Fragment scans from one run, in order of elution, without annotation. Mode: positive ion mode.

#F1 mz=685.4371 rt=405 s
172.9528 | 1; 184.8639 | 1; 214.9473 | 1; 228.9653 | 1; 243.1172 | 1; 268.9833 | 1; 519.2571 | 2; 520.2604 | 1; 553.3300 | 1; 682.3295 | 1;
685.4377 | 100

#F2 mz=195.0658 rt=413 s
83.0230 | 12; 98.0262 | 3; 109.0069 | 7; 110.0394 | 26; 123.0138 | 10; 138.0382 | 100; 139.0405 | 6; 195.0665 | 28

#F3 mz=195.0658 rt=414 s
70.0270 | 5; 83.0235 | 12; 98.0248 | 6; 109.0055 | 8; 110.0398 | 39; 123.0117 | 18; 138.0379 | 100; 195.0670 | 23

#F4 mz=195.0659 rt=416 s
70.0250 | 4; 83.0232 | 7; 110.0392 | 22; 123.0135 | 22; 138.0373 | 100; 154.0455 | 4; 195.0648 | 37

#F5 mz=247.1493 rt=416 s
83.0241 | 6; 107.0267 | 6; 124.0563 | 100; 125.0572 | 4; 148.0608 | 17; 165.0890 | 11

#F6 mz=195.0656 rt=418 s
83.0218 | 6; 109.0072 | 3; 110.0391 | 25; 123.0131 | 20; 138.0375 | 100; 139.0408 | 7; 195.0663 | 25

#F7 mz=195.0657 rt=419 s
83.0241 | 8; 109.0084 | 4; 110.0399 | 23; 123.0127 | 17; 138.0378 | 100; 139.0426 | 7; 195.0657 | 17

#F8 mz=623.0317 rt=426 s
104.9592 | 7; 184.8660 | 6; 214.9486 | 7; 289.9305 | 6; 393.9620 | 20; 413.9715 | 10; 415.9649 | 12; 455.9796 | 12; 475.9899 | 25; 477.9856 | 32;
540.0034 | 100; 541.0105 | 7; 558.0120 | 33; 623.0300 | 70

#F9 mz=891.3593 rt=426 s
158.9395 | 1; 172.9531 | 1; 181.0581 | 1; 186.9814 | 1; 214.9461 | 1; 226.9332 | 1; 228.9642 | 1; 229.1340 | 1; 254.9686 | 1; 383.2168 | 2;
415.1369 | 6; 416.1659 | 1; 499.1913 | 1; 891.3593 | 100

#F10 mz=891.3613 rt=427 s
64.9386 | 1; 186.9732 | 1; 229.1362 | 1; 275.1288 | 1; 383.2191 | 1; 415.1362 | 7; 416.1413 | 2; 500.1990 | 1; 519.2461 | 1; 627.3482 | 1;
889.5796 | 1; 891.3602 | 100

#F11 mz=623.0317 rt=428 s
184.8659 | 12; 289.9275 | 13; 331.9440 | 11; 351.9511 | 12; 393.9622 | 25; 413.9680 | 11; 415.9661 | 17; 455.9826 | 16; 475.9874 | 16; 477.9868 | 57;
540.0040 | 100; 541.0124 | 12; 558.0152 | 35; 623.0307 | 79

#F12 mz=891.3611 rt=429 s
415.1370 | 6; 416.1392 | 1; 499.2022 | 1; 500.2000 | 1; 891.3612 | 100

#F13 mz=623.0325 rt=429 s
104.9598 | 10; 289.9279 | 15; 331.9410 | 19; 393.9627 | 31; 413.9728 | 23; 415.9675 | 18; 455.9811 | 27; 475.9874 | 29; 477.9868 | 50; 540.0064 | 97;
541.0106 | 8; 558.0125 | 43; 559.0149 | 10; 623.0336 | 100

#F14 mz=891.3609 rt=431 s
214.9494 | 1; 383.2216 | 1; 415.1368 | 5; 416.1325 | 1; 499.2000 | 1; 891.3611 | 100

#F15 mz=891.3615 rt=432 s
158.9417 | 2; 175.0107 | 1; 240.9489 | 1; 268.9801 | 1; 383.2220 | 3; 415.1396 | 5; 417.1396 | 1; 499.2010 | 2; 627.3479 | 2; 738.5804 | 1;
840.8438 | 1; 891.3593 | 100

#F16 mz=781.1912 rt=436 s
116.1140 | 4; 176.9914 | 4; 186.9717 | 4; 214.9489 | 5; 228.9621 | 4; 357.0502 | 3; 587.5428 | 4; 779.1372 | 4; 779.5330 | 5; 781.1892 | 100

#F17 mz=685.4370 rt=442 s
104.9595 | 1; 176.0432 | 1; 186.9707 | 1; 214.9499 | 1; 228.9631 | 1; 519.2564 | 1; 520.2642 | 1; 685.4365 | 100

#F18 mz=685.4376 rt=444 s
186.9713 | 1; 214.9513 | 1; 519.2578 | 1; 685.4373 | 100

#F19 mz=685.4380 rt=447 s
104.9596 | 1; 240.9487 | 1; 519.2621 | 1; 520.2577 | 1; 683.4152 | 1; 685.4376 | 100

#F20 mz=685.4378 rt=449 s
184.8667 | 1; 186.9745 | 1; 240.9479 | 1; 519.2589 | 1; 685.4367 | 100

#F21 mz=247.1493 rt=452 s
83.0232 | 10; 107.0275 | 12; 124.0562 | 100; 125.0616 | 7; 148.0582 | 21; 149.0627 | 5; 165.0875 | 12

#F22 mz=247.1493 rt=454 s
83.0210 | 3; 107.0280 | 12; 124.0567 | 100; 125.0604 | 8; 148.0604 | 33; 165.0866 | 14; 245.1091 | 3

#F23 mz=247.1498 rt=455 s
83.0238 | 3; 86.0622 | 4; 107.0282 | 8; 124.0567 | 100; 125.0604 | 8; 148.0592 | 28; 165.0886 | 10; 177.0260 | 3

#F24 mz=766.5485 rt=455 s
102.0942 | 8; 138.0254 | 7; 144.0397 | 3; 186.0525 | 3; 240.9491 | 3; 254.9659 | 4; 268.9868 | 2; 519.2491 | 3; 524.3154 | 25; 525.3175 | 8;
538.3335 | 3; 685.4349 | 14; 686.4383 | 6; 766.5468 | 100

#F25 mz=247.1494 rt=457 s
83.0229 | 4; 107.0283 | 12; 124.0568 | 100; 125.0611 | 8; 148.0604 | 21; 149.0673 | 4; 165.0905 | 7; 166.9826 | 6

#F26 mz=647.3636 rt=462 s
104.9597 | 3; 172.9575 | 4; 176.0416 | 4; 186.9736 | 3; 214.9495 | 3; 228.9646 | 3; 244.1084 | 2; 254.9660 | 2; 310.1968 | 1; 644.5183 | 2;
644.6176 | 2; 645.3353 | 2; 645.5459 | 2; 647.3647 | 100

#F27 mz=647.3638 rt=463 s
104.9604 | 1; 172.9539 | 1; 176.0436 | 1; 176.9904 | 2; 184.8653 | 2; 186.9715 | 3; 214.9462 | 1; 228.9644 | 1; 244.1150 | 1; 254.9647 | 1;
266.8767 | 1; 268.9826 | 1; 645.5322 | 1; 647.3635 | 100

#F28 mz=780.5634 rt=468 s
116.1117 | 2; 126.0265 | 2; 138.0255 | 3; 172.9561 | 2; 176.0459 | 1; 226.0493 | 3; 524.3185 | 17; 525.3195 | 5; 538.3299 | 9; 539.3398 | 2;
629.3693 | 2; 647.3729 | 3; 648.3812 | 1; 780.5640 | 100

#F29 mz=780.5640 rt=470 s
116.1113 | 5; 126.0262 | 3; 138.0273 | 5; 144.0370 | 2; 168.0396 | 3; 172.9552 | 3; 186.9698 | 2; 226.0491 | 2; 284.0963 | 3; 524.3150 | 21;
525.3220 | 7; 538.3327 | 11; 539.3392 | 5; 780.5638 | 100

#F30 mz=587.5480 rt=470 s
104.9595 | 8; 123.0861 | 3; 172.9564 | 4; 184.8635 | 2; 186.9704 | 4; 196.9712 | 1; 519.2592 | 48; 520.2599 | 13; 521.2654 | 3; 584.3029 | 1;
585.4546 | 5; 585.5276 | 3; 587.5473 | 100

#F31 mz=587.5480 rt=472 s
104.9592 | 6; 166.9882 | 2; 172.9555 | 4; 186.9704 | 3; 214.9468 | 2; 371.1570 | 2; 418.2419 | 2; 474.3000 | 2; 519.2586 | 36; 520.2596 | 13;
521.2659 | 2; 585.4445 | 5; 585.5393 | 2; 587.5477 | 100

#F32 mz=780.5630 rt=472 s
116.1125 | 5; 138.0285 | 5; 144.0385 | 2; 168.0437 | 2; 186.0547 | 2; 214.9486 | 2; 226.0522 | 4; 254.9666 | 2; 284.0941 | 2; 524.3141 | 17;
525.3268 | 4; 538.3328 | 9; 539.3383 | 2; 780.5616 | 100

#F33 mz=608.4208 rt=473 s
104.9586 | 3; 132.9604 | 1; 172.9561 | 4; 175.0143 | 2; 184.8689 | 3; 186.9750 | 2; 240.9493 | 3; 254.9662 | 4; 266.8756 | 2; 605.4174 | 2;
608.4195 | 100

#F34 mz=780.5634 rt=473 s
116.1146 | 3; 126.0252 | 2; 138.0262 | 6; 144.0376 | 1; 168.0421 | 2; 214.9464 | 2; 226.0523 | 2; 240.9497 | 2; 284.0997 | 2; 524.3175 | 19;
525.3248 | 4; 538.3321 | 9; 539.3363 | 3; 780.5640 | 100

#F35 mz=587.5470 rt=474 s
104.9582 | 4; 158.9413 | 2; 172.9553 | 7; 184.8669 | 2; 186.9723 | 3; 301.1595 | 3; 437.1811 | 2; 474.3105 | 2; 475.3128 | 2; 519.2578 | 42;
520.2574 | 14; 521.2650 | 3; 585.4493 | 7; 587.5484 | 100

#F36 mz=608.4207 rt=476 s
104.9589 | 6; 172.9568 | 6; 184.8640 | 2; 186.9738 | 7; 214.9470 | 2; 240.9483 | 4; 254.9688 | 6; 606.4346 | 2; 608.4206 | 100

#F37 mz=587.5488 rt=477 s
90.9396 | 2; 104.9595 | 6; 158.9346 | 1; 172.9550 | 3; 176.0407 | 2; 186.9722 | 5; 200.9305 | 1; 214.9532 | 1; 519.2594 | 36; 520.2627 | 14;
521.2620 | 3; 585.4503 | 8; 585.5223 | 3; 587.5482 | 100

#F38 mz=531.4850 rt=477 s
90.9418 | 5; 104.9595 | 6; 123.0854 | 7; 132.9598 | 3; 166.9826 | 5; 175.0095 | 5; 176.9919 | 3; 184.8659 | 6; 186.9757 | 6; 229.1373 | 6;
392.3439 | 4; 458.3907 | 11; 529.4145 | 4; 531.4852 | 100

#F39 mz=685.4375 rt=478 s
172.9536 | 1; 519.2579 | 1; 685.4382 | 100

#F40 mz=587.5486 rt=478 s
104.9596 | 4; 123.0129 | 2; 158.9365 | 2; 172.9547 | 6; 175.0106 | 3; 184.8702 | 2; 186.9689 | 5; 214.9483 | 2; 519.2578 | 39; 520.2617 | 13;
521.2665 | 3; 585.4498 | 15; 585.5291 | 4; 587.5486 | 100

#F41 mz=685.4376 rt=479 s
519.2579 | 1; 685.4381 | 100

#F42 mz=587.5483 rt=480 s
90.9413 | 2; 104.9593 | 8; 172.9581 | 2; 184.8664 | 1; 186.9722 | 6; 191.0050 | 1; 196.9722 | 1; 214.9466 | 2; 519.2574 | 45; 520.2617 | 12;
521.2668 | 5; 585.4465 | 17; 585.5330 | 4; 587.5470 | 100

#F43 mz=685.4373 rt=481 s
519.2639 | 1; 685.4366 | 100

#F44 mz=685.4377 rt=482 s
172.9557 | 1; 186.9722 | 1; 519.2613 | 1; 685.4378 | 100

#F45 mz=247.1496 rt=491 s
107.0273 | 10; 124.0566 | 100; 125.0591 | 13; 148.0605 | 33; 165.0894 | 5

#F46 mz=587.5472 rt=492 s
104.9584 | 6; 148.9532 | 2; 172.9543 | 4; 176.0399 | 2; 176.9922 | 2; 184.8678 | 2; 186.9719 | 6; 254.9698 | 2; 519.2563 | 47; 520.2632 | 14;
521.2794 | 2; 585.4489 | 16; 585.5304 | 3; 587.5481 | 100

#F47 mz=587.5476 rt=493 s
90.9408 | 3; 104.9578 | 6; 172.9557 | 5; 176.0409 | 3; 184.8635 | 3; 186.9675 | 3; 196.9712 | 3; 254.9675 | 4; 519.2601 | 46; 520.2612 | 12;
521.2655 | 4; 585.4445 | 16; 585.5347 | 3; 587.5480 | 100

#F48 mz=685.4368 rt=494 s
685.4368 | 100

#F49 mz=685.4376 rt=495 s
685.4371 | 100

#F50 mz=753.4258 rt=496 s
88.0764 | 14; 685.4379 | 100; 686.4417 | 49; 687.4440 | 12

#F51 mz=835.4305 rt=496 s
173.0554 | 4; 685.4373 | 100; 686.4410 | 41; 687.4430 | 12

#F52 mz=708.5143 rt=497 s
104.9589 | 6; 439.1975 | 31; 440.1975 | 6; 495.2621 | 96; 496.2667 | 30; 551.3268 | 100; 552.3284 | 28; 553.3367 | 6; 607.3908 | 98; 608.3901 | 33;
609.3988 | 8; 663.4524 | 56; 664.4588 | 25; 665.4627 | 11

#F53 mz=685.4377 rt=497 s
685.4377 | 100

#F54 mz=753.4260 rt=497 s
88.0762 | 11; 685.4376 | 100; 686.4403 | 52; 687.4443 | 14

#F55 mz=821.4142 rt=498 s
685.4384 | 100; 686.4407 | 45; 687.4455 | 12

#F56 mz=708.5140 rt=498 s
439.1975 | 19; 440.1956 | 6; 495.2629 | 100; 496.2637 | 29; 497.2681 | 6; 551.3293 | 69; 552.3323 | 31; 553.3289 | 6; 607.3899 | 63; 608.3934 | 25;
609.3950 | 8; 663.4550 | 52; 664.4590 | 27; 665.4664 | 6

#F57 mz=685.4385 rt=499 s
685.4382 | 100

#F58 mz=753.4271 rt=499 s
88.0764 | 10; 685.4391 | 100; 686.4403 | 48; 687.4445 | 11; 688.4468 | 2

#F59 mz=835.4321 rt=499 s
173.0556 | 3; 685.4376 | 100; 686.4405 | 43; 687.4439 | 13; 688.4490 | 2

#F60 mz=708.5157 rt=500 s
439.1961 | 19; 495.2629 | 100; 496.2662 | 38; 497.2752 | 6; 551.3265 | 89; 552.3307 | 40; 553.3301 | 4; 607.3914 | 86; 608.3947 | 45; 609.3977 | 8;
663.4553 | 39; 664.4568 | 31; 665.4567 | 7; 706.4678 | 4

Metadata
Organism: Paenibacillus
Acquired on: impact HD
Study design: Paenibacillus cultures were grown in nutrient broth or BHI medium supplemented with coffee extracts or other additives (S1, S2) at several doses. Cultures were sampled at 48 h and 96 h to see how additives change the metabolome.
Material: bacterial culture extract
Time: 48 h
Medium: BHI
Project: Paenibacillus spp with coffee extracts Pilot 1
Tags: Paenibacillus, Coffee
